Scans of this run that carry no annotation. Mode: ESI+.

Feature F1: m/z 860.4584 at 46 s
mz = [119.086, 133.101, 281.138, 415.212, 429.226, 432.238, 445.249, 446.252, 473.265, 474.273, 860.455]
RelativeIntensity = [9, 5, 4, 33, 100, 14, 3, 65, 3, 5, 45]

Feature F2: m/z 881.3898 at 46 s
mz = [453.166, 467.182, 881.380]
RelativeIntensity = [30, 100, 23]

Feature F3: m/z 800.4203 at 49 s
mz = [119.086, 281.140, 313.120, 369.182, 386.210, 397.199, 415.212, 432.237, 800.412]
RelativeIntensity = [9, 5, 7, 39, 22, 2, 100, 41, 34]

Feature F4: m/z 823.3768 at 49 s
mz = [407.186, 408.186, 409.165, 437.193, 438.198, 439.199, 453.167, 454.169, 455.167, 823.375]
RelativeIntensity = [4, 5, 57, 100, 10, 6, 24, 11, 23, 76]

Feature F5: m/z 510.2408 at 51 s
mz = [165.030, 175.016, 331.132, 339.042, 377.096, 387.195, 395.103, 433.153, 437.147, 451.165, 493.211, 510.240]
RelativeIntensity = [2, 3, 20, 3, 10, 13, 26, 16, 3, 90, 100, 31]

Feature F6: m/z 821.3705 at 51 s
mz = [407.183, 423.156, 437.194, 453.167, 479.236]
RelativeIntensity = [60, 2, 100, 61, 2]

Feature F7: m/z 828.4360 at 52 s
mz = [119.086, 135.080, 247.131, 263.129, 281.139, 372.312, 397.202, 414.228, 415.212, 432.239, 460.270, 828.430]
RelativeIntensity = [18, 3, 2, 18, 5, 8, 100, 100, 75, 37, 9, 54]

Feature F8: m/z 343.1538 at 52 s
mz = [95.086, 105.035, 163.075, 175.016, 177.125, 240.237, 256.182, 287.073, 308.261, 325.232, 326.324]
RelativeIntensity = [2, 29, 100, 4, 2, 3, 3, 4, 3, 2, 4]

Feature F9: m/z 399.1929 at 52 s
mz = [83.050, 119.086, 120.093, 175.014, 199.073, 227.049, 235.149, 256.965, 279.120, 283.105, 287.069, 299.163, 338.968, 343.133, 381.314, 399.194]
RelativeIntensity = [4, 13, 2, 5, 5, 9, 4, 3, 3, 3, 17, 6, 10, 100, 3, 100]

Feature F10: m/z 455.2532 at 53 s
mz = [59.064, 455.253]
RelativeIntensity = [38, 100]

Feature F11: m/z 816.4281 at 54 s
mz = [119.086, 133.064, 135.080, 251.127, 261.112, 263.130, 281.138, 385.202, 402.228, 415.211, 419.192, 432.238, 439.247, 474.284, 816.429]
RelativeIntensity = [9, 6, 2, 33, 3, 3, 8, 30, 22, 100, 3, 56, 9, 9, 43]

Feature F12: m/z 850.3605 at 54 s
mz = [416.223, 417.227, 418.222, 434.241, 435.157, 435.251, 436.161, 436.238, 437.188, 438.197, 452.211, 453.167, 454.170, 479.255, 482.201, 753.475, 790.383, 850.367]
RelativeIntensity = [6, 3, 3, 4, 96, 5, 100, 2, 15, 19, 3, 62, 51, 2, 3, 3, 3, 69]

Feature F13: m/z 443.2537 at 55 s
mz = [59.064, 74.096, 119.087, 120.090, 145.107, 147.118, 159.114, 263.124, 264.131, 291.125, 323.126, 323.181, 360.952, 383.067, 398.208, 426.218, 426.245, 443.256]
RelativeIntensity = [22, 1, 7, 2, 1, 5, 1, 2, 2, 1, 1, 1, 1, 1, 4, 1, 1, 100]

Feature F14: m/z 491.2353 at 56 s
mz = [59.064, 119.088, 280.124, 321.171, 322.172, 371.163, 393.096, 395.164, 409.167, 431.049, 431.203, 432.218, 456.233, 456.256, 474.207, 474.266, 489.659, 491.230]
RelativeIntensity = [16, 1, 1, 1, 2, 1, 1, 1, 5, 1, 1, 2, 1, 3, 2, 2, 1, 100]

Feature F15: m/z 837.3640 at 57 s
mz = [381.365, 416.211, 422.201, 422.330, 423.156, 423.327, 437.195, 438.202, 439.191, 453.166, 495.215, 837.362]
RelativeIntensity = [5, 3, 2, 4, 31, 8, 5, 4, 3, 100, 26, 29]

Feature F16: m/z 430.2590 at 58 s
mz = [88.114, 119.085, 133.065, 133.103, 245.110, 251.124, 263.122, 279.121, 310.180, 311.297, 318.297, 350.324, 372.300, 385.195, 395.188, 413.195, 413.230, 430.257]
RelativeIntensity = [51, 9, 49, 3, 2, 34, 5, 23, 3, 3, 3, 3, 3, 3, 11, 38, 2, 100]

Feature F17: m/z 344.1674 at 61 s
mz = [98.984, 152.062, 153.067, 157.099, 163.075, 164.080, 174.990, 215.026, 250.998, 251.045, 255.233, 309.219, 326.306, 327.008, 327.078, 327.175, 327.206, 327.252]
RelativeIntensity = [9, 5, 4, 5, 4, 3, 7, 7, 10, 3, 6, 6, 4, 23, 100, 3, 15, 3]

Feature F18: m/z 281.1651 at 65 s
mz = [57.072, 81.071, 95.086, 121.027, 123.035, 133.066, 135.080, 149.023, 150.026, 151.028, 205.085, 206.089, 207.092, 221.138, 225.098, 245.227, 263.235, 281.166]
RelativeIntensity = [7, 4, 4, 4, 4, 4, 5, 52, 77, 100, 3, 6, 12, 6, 5, 6, 10, 43]

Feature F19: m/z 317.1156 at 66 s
mz = [57.075, 81.067, 83.089, 95.091, 141.127, 151.112, 194.162, 196.955, 236.242, 246.230, 254.254, 256.967, 264.243, 281.247, 282.253, 300.188, 300.263, 317.116]
RelativeIntensity = [1, 1, 1, 1, 1, 2, 1, 2, 1, 4, 1, 6, 5, 2, 29, 2, 13, 100]

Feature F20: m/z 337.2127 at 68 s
mz = [59.064, 119.087, 133.064, 159.114, 187.112, 216.946, 254.158, 279.090, 319.266, 337.212]
RelativeIntensity = [100, 3, 10, 3, 6, 3, 2, 7, 5, 94]

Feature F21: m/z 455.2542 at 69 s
mz = [59.064, 119.085, 228.230, 314.237, 314.255, 395.192, 397.194, 455.252]
RelativeIntensity = [47, 8, 2, 4, 1, 2, 2, 100]

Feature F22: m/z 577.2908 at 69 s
mz = [59.063, 102.055, 121.111, 181.083, 269.218, 277.214, 285.192, 361.272, 388.295, 419.184, 495.206, 517.176, 542.293, 560.298, 560.329, 560.395, 560.413, 577.290]
RelativeIntensity = [7, 1, 1, 2, 2, 1, 1, 25, 3, 5, 1, 1, 2, 14, 2, 1, 1, 100]

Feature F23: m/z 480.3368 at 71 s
mz = [85.100, 133.083, 165.090, 175.020, 177.112, 209.119, 231.080, 291.237, 339.254, 400.320, 407.166, 408.748, 420.185, 420.210, 463.219, 463.386, 471.825, 480.335]
RelativeIntensity = [5, 5, 7, 4, 5, 4, 4, 5, 45, 5, 11, 6, 8, 4, 44, 10, 43, 100]

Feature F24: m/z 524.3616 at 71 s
mz = [89.060, 133.086, 177.111, 291.231, 339.288, 361.273, 383.260, 395.103, 415.204, 451.161, 452.775, 481.219, 481.242, 507.226, 507.247, 515.848, 516.341, 524.361]
RelativeIntensity = [3, 4, 4, 5, 16, 3, 4, 7, 3, 20, 5, 4, 6, 4, 4, 23, 6, 100]

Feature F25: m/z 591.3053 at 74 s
mz = [59.063, 119.080, 177.131, 204.033, 292.233, 314.290, 393.089, 416.215, 449.139, 449.153, 529.289, 531.218, 574.235, 574.268, 574.300, 574.383, 574.403, 591.309]
RelativeIntensity = [6, 1, 2, 1, 2, 1, 3, 2, 1, 7, 1, 1, 13, 1, 1, 2, 8, 100]

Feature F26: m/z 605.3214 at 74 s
mz = [87.046, 121.065, 163.074, 177.127, 178.130, 207.101, 208.105, 219.142, 220.143, 263.164, 264.167, 389.267, 475.236, 476.235, 531.300, 532.297, 588.360, 605.323]
RelativeIntensity = [5, 5, 6, 50, 27, 68, 38, 4, 4, 100, 87, 6, 16, 50, 6, 38, 11, 10]

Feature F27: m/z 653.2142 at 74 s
mz = [59.064, 184.069, 184.078, 481.195, 571.212, 593.213, 636.337, 636.401, 653.213]
RelativeIntensity = [10, 2, 1, 2, 2, 1, 8, 3, 100]

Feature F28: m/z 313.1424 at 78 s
mz = [59.063, 65.041, 91.055, 149.022, 184.105, 205.088, 205.102, 211.148, 217.093, 239.063, 268.265, 278.226, 295.197, 295.223, 295.246, 296.162, 296.230, 313.147]
RelativeIntensity = [6, 3, 70, 100, 4, 25, 4, 7, 3, 4, 5, 7, 3, 4, 4, 9, 31, 61]

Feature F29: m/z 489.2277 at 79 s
mz = [59.063, 119.086, 120.091, 133.065, 135.082, 178.136, 223.052, 234.108, 249.114, 250.117, 310.171, 369.162, 392.343, 415.211, 416.216, 447.170, 472.275, 489.228]
RelativeIntensity = [25, 8, 4, 2, 3, 2, 1, 1, 4, 2, 3, 2, 3, 2, 11, 2, 18, 100]

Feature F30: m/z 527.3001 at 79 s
mz = [62.063, 95.082, 95.091, 113.096, 219.168, 341.265, 385.271, 386.280, 415.211, 471.128, 492.317, 509.297, 525.627, 527.294]
RelativeIntensity = [2, 3, 2, 86, 2, 2, 5, 20, 3, 6, 4, 11, 7, 100]

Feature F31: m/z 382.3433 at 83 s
mz = [59.064, 149.021, 253.136, 261.962, 279.160, 283.147, 347.190, 347.220, 347.298, 364.149, 364.310, 364.333, 365.170, 365.220, 365.245, 365.264, 365.292, 382.341]
RelativeIntensity = [28, 9, 2, 2, 6, 3, 4, 15, 7, 3, 5, 5, 3, 7, 4, 4, 9, 100]

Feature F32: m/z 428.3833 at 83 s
mz = [59.064, 88.112, 119.087, 267.162, 277.141, 285.172, 308.190, 327.184, 327.218, 368.215, 368.244, 387.192, 387.246, 411.213, 411.227, 411.265, 411.321, 428.385]
RelativeIntensity = [17, 3, 2, 100, 3, 6, 4, 37, 4, 6, 3, 3, 5, 5, 3, 4, 2, 62]

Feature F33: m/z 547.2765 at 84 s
mz = [59.063, 119.085, 133.087, 165.089, 177.112, 184.072, 247.210, 248.210, 292.236, 383.138, 403.242, 404.232, 404.246, 427.155, 487.153, 530.274, 530.377, 547.278]
RelativeIntensity = [12, 6, 6, 3, 3, 10, 6, 4, 4, 9, 2, 5, 5, 3, 3, 5, 38, 100]

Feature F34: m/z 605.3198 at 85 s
mz = [59.063, 102.054, 177.128, 178.131, 207.102, 208.106, 263.166, 264.168, 389.306, 441.320, 475.248, 476.232, 532.295, 545.228, 564.191, 588.332, 603.486, 605.321]
RelativeIntensity = [7, 2, 5, 2, 5, 3, 8, 8, 34, 1, 2, 3, 5, 2, 3, 15, 1, 100]

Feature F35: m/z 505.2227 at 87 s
mz = [59.063, 189.088, 233.099, 361.214, 363.285, 364.294, 383.169, 385.146, 391.334, 393.177, 408.375, 423.332, 432.140, 487.316, 488.196, 488.249, 488.311, 505.224]
RelativeIntensity = [26, 1, 2, 1, 4, 27, 2, 3, 4, 1, 1, 2, 2, 2, 4, 1, 8, 100]

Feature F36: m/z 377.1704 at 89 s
mz = [59.067, 98.976, 133.063, 144.093, 159.118, 197.085, 214.956, 256.964, 274.978, 309.187, 316.985, 317.024, 317.085, 317.095, 317.180, 342.249, 360.322, 377.168]
RelativeIntensity = [1, 2, 2, 1, 12, 1, 1, 35, 2, 6, 2, 3, 1, 1, 2, 1, 1, 100]

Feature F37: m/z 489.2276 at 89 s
mz = [59.064, 74.099, 105.073, 119.086, 120.087, 136.086, 195.129, 341.142, 369.164, 369.186, 383.145, 391.344, 392.343, 392.365, 416.219, 429.034, 429.178, 472.276]
RelativeIntensity = [65, 28, 60, 52, 25, 20, 15, 16, 40, 49, 33, 17, 59, 25, 100, 18, 31, 50]

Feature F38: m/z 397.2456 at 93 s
mz = [59.064, 74.098, 119.088, 133.065, 135.081, 165.091, 207.104, 256.962, 263.124, 271.157, 296.176, 317.278, 334.309, 337.118, 362.246, 379.313, 380.320, 397.245]
RelativeIntensity = [57, 3, 6, 8, 8, 4, 8, 3, 11, 6, 4, 3, 9, 7, 10, 5, 5, 100]

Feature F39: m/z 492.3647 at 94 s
mz = [89.059, 133.087, 177.112, 221.136, 239.145, 251.047, 307.108, 363.171, 384.238, 392.747, 419.234, 431.188, 432.344, 475.297, 492.358]
RelativeIntensity = [3, 5, 5, 5, 2, 15, 28, 66, 11, 13, 52, 5, 4, 100, 63]

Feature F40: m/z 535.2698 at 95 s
mz = [59.063, 377.175, 414.936, 435.162, 453.176, 475.189, 475.229, 475.300, 476.224, 477.232, 518.213, 518.294, 535.270]
RelativeIntensity = [12, 1, 1, 2, 1, 1, 1, 1, 1, 1, 1, 1, 100]

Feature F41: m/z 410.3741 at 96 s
mz = [59.064, 88.113, 89.064, 97.075, 100.118, 132.139, 149.021, 239.155, 243.104, 249.182, 309.149, 375.203, 392.337, 393.305, 393.324, 410.372]
RelativeIntensity = [38, 7, 2, 1, 2, 12, 5, 5, 3, 4, 1, 6, 2, 3, 4, 100]

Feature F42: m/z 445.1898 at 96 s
mz = [57.074, 59.063, 83.052, 147.115, 159.075, 205.038, 215.137, 223.050, 241.069, 243.176, 257.031, 271.203, 279.110, 297.118, 333.064, 335.172, 389.127, 445.190]
RelativeIntensity = [1, 2, 1, 1, 1, 2, 2, 7, 2, 1, 5, 4, 4, 2, 3, 3, 21, 100]

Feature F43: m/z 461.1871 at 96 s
mz = [119.083, 120.088, 147.116, 223.051, 245.000, 271.211, 281.173, 281.186, 321.027, 341.124, 341.196, 377.088, 401.154, 401.235, 405.121, 416.212, 433.151, 461.184]
RelativeIntensity = [14, 5, 5, 7, 5, 6, 11, 7, 6, 6, 14, 13, 15, 7, 15, 18, 60, 100]

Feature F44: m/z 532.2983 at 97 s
mz = [88.113, 119.085, 271.241, 391.284, 515.291, 532.303]
RelativeIntensity = [12, 2, 2, 100, 3, 100]

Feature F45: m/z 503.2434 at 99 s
mz = [59.064, 88.078, 88.114, 89.115, 105.068, 119.046, 119.084, 133.058, 190.168, 249.096, 369.164, 369.186, 383.135, 406.354, 415.212, 416.218, 486.360, 503.241]
RelativeIntensity = [13, 2, 10, 2, 3, 2, 8, 2, 1, 1, 2, 1, 1, 8, 5, 3, 3, 100]

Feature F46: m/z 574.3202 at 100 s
mz = [119.085, 133.066, 171.046, 271.139, 289.145, 403.194, 421.204, 423.218, 513.192, 539.289, 557.290, 574.316]
RelativeIntensity = [31, 2, 2, 6, 7, 2, 16, 21, 4, 9, 100, 69]

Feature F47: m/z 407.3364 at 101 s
mz = [59.061, 88.111, 89.061, 133.083, 149.021, 155.012, 223.059, 224.067, 239.149, 253.252, 282.048, 323.173, 347.166, 347.198, 347.206, 377.302, 377.321]
RelativeIntensity = [2, 17, 21, 20, 15, 24, 3, 11, 100, 23, 12, 6, 7, 17, 17, 7, 7]

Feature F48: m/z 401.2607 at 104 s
mz = [59.065, 85.029, 88.114, 240.230, 267.174, 281.178, 282.276, 296.970, 299.196, 340.954, 341.087, 341.209, 342.276, 348.336, 366.360, 384.222, 384.282, 401.264]
RelativeIntensity = [3, 1, 3, 1, 1, 26, 1, 1, 2, 2, 6, 10, 1, 1, 1, 2, 1, 100]

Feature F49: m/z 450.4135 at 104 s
mz = [59.064, 60.084, 85.030, 88.112, 132.142, 133.100, 187.152, 228.191, 229.201, 321.036, 333.201, 377.095, 433.154, 433.216, 433.269, 433.301, 433.348, 450.415]
RelativeIntensity = [4, 3, 3, 75, 2, 2, 2, 4, 4, 4, 9, 3, 58, 3, 3, 4, 6, 100]

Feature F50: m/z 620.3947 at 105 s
mz = [59.064, 88.113, 104.105, 184.075, 341.259, 343.321, 440.172, 441.206, 457.197, 465.178, 504.279, 533.291, 533.356, 560.282, 560.315, 603.272, 603.347, 620.395]
RelativeIntensity = [2, 8, 2, 9, 2, 3, 3, 2, 2, 3, 2, 2, 15, 4, 4, 2, 5, 100]

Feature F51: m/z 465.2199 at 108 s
mz = [119.085, 131.086, 149.049, 167.062, 197.071, 213.055, 220.123, 223.149, 225.066, 235.148, 237.162, 259.013, 281.109, 299.122, 313.142, 331.146, 409.122, 465.221]
RelativeIntensity = [8, 4, 3, 5, 6, 5, 26, 8, 6, 100, 24, 7, 11, 5, 5, 55, 3, 33]

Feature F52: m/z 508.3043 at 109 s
mz = [117.010, 147.021, 151.110, 165.029, 183.041, 207.173, 229.002, 285.066, 367.283, 379.107, 435.169, 491.230, 491.288, 508.302]
RelativeIntensity = [2, 2, 3, 3, 9, 3, 37, 2, 100, 6, 80, 65, 5, 53]

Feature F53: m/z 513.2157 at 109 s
mz = [184.073, 185.076, 186.078, 250.984, 457.151, 495.352, 513.213]
RelativeIntensity = [4, 3, 2, 4, 100, 3, 49]

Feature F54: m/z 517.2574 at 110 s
mz = [59.065, 103.085, 104.105, 105.071, 119.086, 133.064, 161.018, 203.179, 327.294, 328.291, 413.263, 414.262, 457.296, 458.296, 500.282, 500.322, 500.361, 517.265]
RelativeIntensity = [3, 3, 3, 4, 17, 2, 3, 4, 2, 7, 6, 7, 9, 40, 3, 4, 3, 100]

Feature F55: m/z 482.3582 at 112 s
mz = [89.061, 104.108, 133.085, 184.074, 197.070, 220.123, 223.149, 225.066, 235.149, 237.164, 281.111, 283.175, 313.134, 331.146, 341.295, 465.219, 465.373, 482.361]
RelativeIntensity = [1, 6, 2, 3, 1, 2, 1, 1, 13, 3, 2, 8, 2, 9, 2, 11, 4, 100]

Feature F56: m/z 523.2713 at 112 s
mz = [59.064, 59.087, 105.107, 184.072, 185.079, 411.132, 467.202, 492.350, 505.328, 506.350, 523.272]
RelativeIntensity = [19, 1, 1, 4, 2, 2, 1, 1, 2, 1, 100]

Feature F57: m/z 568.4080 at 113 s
mz = [104.108, 184.073, 492.345, 510.355, 568.409]
RelativeIntensity = [2, 11, 6, 100, 15]

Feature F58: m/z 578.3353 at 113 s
mz = [88.114, 119.090, 183.043, 229.003, 393.080, 393.097, 435.176, 437.329, 449.148, 449.167, 457.206, 491.228, 518.247, 533.296, 548.310, 561.258, 561.283, 578.335]
RelativeIntensity = [25, 1, 1, 2, 1, 1, 11, 1, 1, 1, 2, 2, 3, 3, 2, 1, 1, 100]

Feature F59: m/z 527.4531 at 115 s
mz = [89.061, 90.064, 133.087, 134.090, 177.112, 178.115, 221.138, 222.141, 239.148, 283.175, 284.181, 327.202, 328.205, 342.311, 454.121, 510.191, 510.409, 525.756]
RelativeIntensity = [18, 4, 34, 10, 14, 6, 3, 3, 4, 4, 4, 76, 100, 2, 3, 9, 32, 3]

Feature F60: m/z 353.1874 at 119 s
mz = [55.057, 57.074, 81.072, 83.051, 95.087, 109.101, 123.118, 135.116, 147.080, 147.116, 159.021, 211.052, 215.082, 301.289, 318.288, 319.300, 336.325, 353.188]
RelativeIntensity = [2, 1, 2, 8, 3, 1, 1, 1, 2, 3, 3, 2, 1, 5, 3, 14, 62, 100]

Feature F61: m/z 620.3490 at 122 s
mz = [88.114, 89.116, 132.138, 532.276, 533.279]
RelativeIntensity = [49, 13, 100, 2, 6]

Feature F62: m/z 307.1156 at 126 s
mz = [133.067, 139.037, 142.957, 150.097, 182.130, 203.146, 224.180, 225.121, 235.203, 251.047, 263.015, 265.165, 289.250, 289.274, 290.249, 290.257, 290.278, 307.115]
RelativeIntensity = [40, 20, 8, 11, 17, 9, 10, 13, 7, 10, 17, 11, 15, 7, 18, 11, 18, 100]

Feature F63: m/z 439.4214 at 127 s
mz = [88.114, 89.061, 90.064, 133.086, 134.090, 151.096, 177.112, 178.114, 195.122, 196.126, 239.149, 240.152, 422.355]
RelativeIntensity = [2, 20, 4, 27, 9, 3, 6, 4, 3, 2, 100, 80, 84]

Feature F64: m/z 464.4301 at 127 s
mz = [88.113, 95.086, 155.010, 171.138, 173.022, 292.300, 310.310, 390.277, 421.277, 429.101, 446.304, 446.372, 447.331, 464.429]
RelativeIntensity = [56, 4, 3, 80, 4, 100, 74, 12, 5, 3, 57, 7, 9, 69]

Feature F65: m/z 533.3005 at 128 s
mz = [119.086, 120.088, 121.092, 133.065, 134.067, 235.147, 237.161, 264.134, 309.124, 392.327, 398.202, 399.210, 412.172, 413.187, 473.253, 474.261, 474.282, 488.240]
RelativeIntensity = [100, 44, 9, 18, 9, 6, 17, 6, 9, 15, 10, 20, 6, 14, 7, 15, 6, 6]

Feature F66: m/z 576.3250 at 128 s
mz = [88.114, 119.086, 133.065, 235.148, 263.127, 307.117, 397.200, 411.181, 531.275, 576.327]
RelativeIntensity = [15, 18, 4, 1, 8, 2, 7, 4, 43, 100]

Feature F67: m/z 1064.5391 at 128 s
mz = [397.205, 531.273, 532.333, 532.365, 555.258, 576.326, 1004.574, 1004.651, 1064.524]
RelativeIntensity = [4, 14, 2, 2, 3, 100, 3, 4, 11]

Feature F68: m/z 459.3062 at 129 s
mz = [104.993, 279.218, 297.203, 298.191, 301.212, 321.232, 339.166, 339.237, 339.260, 339.274, 357.258, 377.264, 399.237, 399.263, 399.297, 399.329, 418.234, 459.308]
RelativeIntensity = [2, 31, 3, 3, 6, 4, 2, 15, 5, 4, 3, 2, 1, 4, 17, 6, 1, 100]

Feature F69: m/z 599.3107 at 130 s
mz = [69.047, 111.091, 119.084, 133.064, 219.177, 307.132, 311.214, 397.193, 411.186, 492.361, 511.219, 531.276, 539.230, 539.274, 539.311, 539.355, 582.249, 599.305]
RelativeIntensity = [8, 9, 8, 3, 3, 3, 2, 12, 2, 2, 5, 50, 3, 10, 3, 2, 18, 100]

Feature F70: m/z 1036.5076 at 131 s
mz = [119.085, 307.115, 397.191, 397.211, 411.178, 531.272, 547.282, 548.298, 780.480, 1036.510]
RelativeIntensity = [3, 4, 3, 4, 3, 100, 3, 42, 2, 52]

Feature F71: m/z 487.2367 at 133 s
mz = [151.051, 178.998, 217.102, 219.053, 235.111, 281.071, 307.200, 353.134, 355.278, 356.283, 367.221, 427.264, 427.296, 429.376, 430.092, 444.272, 446.104, 487.238]
RelativeIntensity = [4, 2, 13, 4, 25, 18, 3, 5, 3, 6, 4, 2, 2, 2, 4, 5, 2, 100]

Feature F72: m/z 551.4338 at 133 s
mz = [119.084, 120.088, 237.167, 238.167, 295.194, 309.130, 313.209, 399.207, 414.197, 491.242, 493.349, 533.279, 534.291, 551.432]
RelativeIntensity = [9, 4, 3, 3, 100, 3, 2, 2, 3, 2, 3, 2, 47, 73]

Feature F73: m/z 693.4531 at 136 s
mz = [377.199, 573.269, 573.417, 578.513, 591.425, 633.432, 676.387, 693.457]
RelativeIntensity = [8, 1, 41, 1, 1, 15, 1, 100]

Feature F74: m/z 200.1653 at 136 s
mz = [54.989, 67.061, 71.955, 81.071, 95.086, 98.976, 140.003, 147.117, 158.999, 159.033, 183.136, 200.163]
RelativeIntensity = [6, 4, 4, 3, 4, 100, 17, 4, 8, 12, 7, 12]

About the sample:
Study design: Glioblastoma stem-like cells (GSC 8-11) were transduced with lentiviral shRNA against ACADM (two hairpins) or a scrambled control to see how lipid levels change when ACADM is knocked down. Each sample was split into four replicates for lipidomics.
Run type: pooled QC
Dataset: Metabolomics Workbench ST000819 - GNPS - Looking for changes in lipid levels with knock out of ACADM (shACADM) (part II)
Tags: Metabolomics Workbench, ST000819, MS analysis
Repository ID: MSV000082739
